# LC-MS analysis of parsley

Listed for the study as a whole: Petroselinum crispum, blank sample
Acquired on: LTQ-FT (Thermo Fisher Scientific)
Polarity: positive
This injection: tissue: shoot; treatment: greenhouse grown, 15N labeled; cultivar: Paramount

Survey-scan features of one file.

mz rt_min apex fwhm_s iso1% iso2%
845.340 43.54 1.0e5 12 45 10
437.179 43.54 9.3e4 18 23 -
546.313 43.54 5.8e4 14 26 -
547.333 43.54 3.8e4 14 19 -
638.230 43.54 2.6e4 16 25 -
416.242 43.57 4.4e4 20 - -
526.242 43.57 4.2e4 28 - -
650.059 43.57 4.1e4 36 - -
480.486 43.57 3.0e4 12 - -
433.171 43.57 2.8e4 16 23 -
736.731 43.57 2.8e4 36 - -
876.445 43.57 2.5e4 35 41 -
421.205 43.57 2.3e4 16 - -
580.336 43.57 2.3e4 14 - -
526.260 43.60 4.3e4 11 - -
450.197 43.60 3.8e4 21 23 -
483.260 43.60 3.2e4 12 - -
480.500 43.60 2.9e4 9 - -
859.418 43.60 2.3e4 35 47 -
571.255 43.63 1.0e5 12 19 9
578.357 43.63 8.6e4 14 22 -
515.289 43.63 4.5e4 14 18 -
555.281 43.63 2.9e4 11 25 -
476.177 43.63 2.3e4 14 32 -
605.339 43.66 2.6e4 13 - -
537.328 43.69 4.5e4 19 26 -
721.248 43.69 2.5e4 13 37 -
526.227 43.72 3.1e4 13 - -
650.039 43.72 2.9e4 13 - -
436.218 43.72 2.8e4 19 - -
614.266 43.72 2.4e4 18 26 -
1381.300 43.72 2.2e4 17 - -
666.261 43.72 2.1e4 13 - -
639.156 43.75 4.5e4 15 - -
714.391 43.75 3.5e4 21 36 -
1105.077 43.75 2.2e4 20 - -
467.226 43.78 9.2e4 15 20 6
473.202 43.78 4.9e4 17 23 -
679.354 43.78 2.9e4 26 - -
690.671 43.78 2.5e4 42 - -
371.183 43.81 7.4e4 13 16 -
474.327 43.81 6.8e4 15 28 -
526.234 43.81 4.2e4 60 - -
506.300 43.81 2.9e4 15 - -
575.247 43.81 2.8e4 15 26 -
480.478 43.81 2.7e4 13 - -
549.146 43.81 2.7e4 15 - -
690.688 43.81 2.5e4 28 - -
552.546 43.81 2.3e4 35 - -
540.302 43.85 2.6e4 14 33 -
482.260 43.88 4.5e4 16 - -
492.208 43.91 6.5e4 12 21 -
475.218 43.91 6.2e4 18 23 -
348.202 43.91 5.6e4 18 15 -
542.260 43.91 2.4e4 14 31 -
501.233 43.95 4.3e4 14 25 18
592.224 43.95 3.9e4 12 22 -
586.250 43.95 3.4e4 16 34 -
638.230 44.02 3.6e4 14 27 -
399.165 44.02 3.1e4 17 21 -
663.359 44.05 2.4e4 15 34 -
735.227 44.05 2.4e4 16 63 -
681.370 44.05 2.3e4 23 35 -
526.226 44.08 2.4e4 13 - -
538.229 44.11 5.7e4 15 25 -
475.153 44.11 2.2e4 13 - -
504.302 44.15 4.2e4 13 27 -
685.401 44.15 2.5e4 25 - -
395.191 44.15 2.4e4 21 - -
717.391 44.15 2.3e4 13 33 -
705.360 44.18 2.1e4 9 54 -
613.935 44.21 2.3e4 29 - -
585.234 44.24 6.8e4 15 22 15
592.336 44.24 5.1e4 17 23 -
366.098 44.24 4.3e4 19 - -
581.601 44.24 3.5e4 19 - -
526.213 44.24 3.4e4 13 - -
509.223 44.24 3.3e4 15 26 -
613.913 44.24 2.6e4 13 - -
480.457 44.24 2.6e4 17 - -
183.086 44.24 2.3e4 113 - -
690.654 44.24 2.3e4 13 - -
736.695 44.24 2.1e4 13 - -
539.343 44.27 4.7e4 69 25 -
435.129 44.27 2.6e4 17 23 -
346.186 44.27 2.4e4 13 - -
529.268 44.30 9.5e4 15 18 -
569.261 44.30 2.4e4 15 - -
736.707 44.30 2.2e4 27 - -
615.281 44.33 8.9e4 13 24 -
622.383 44.33 6.7e4 13 29 -
599.308 44.33 2.7e4 12 26 -
591.359 44.33 2.7e4 13 30 -
666.392 44.36 6.2e4 15 28 -
611.161 44.36 5.9e4 15 30 -
423.129 44.36 5.1e4 13 20 -
696.439 44.36 4.6e4 13 28 -
757.198 44.36 3.8e4 15 33 -
559.315 44.36 3.3e4 13 - -
752.256 44.36 2.3e4 12 26 -
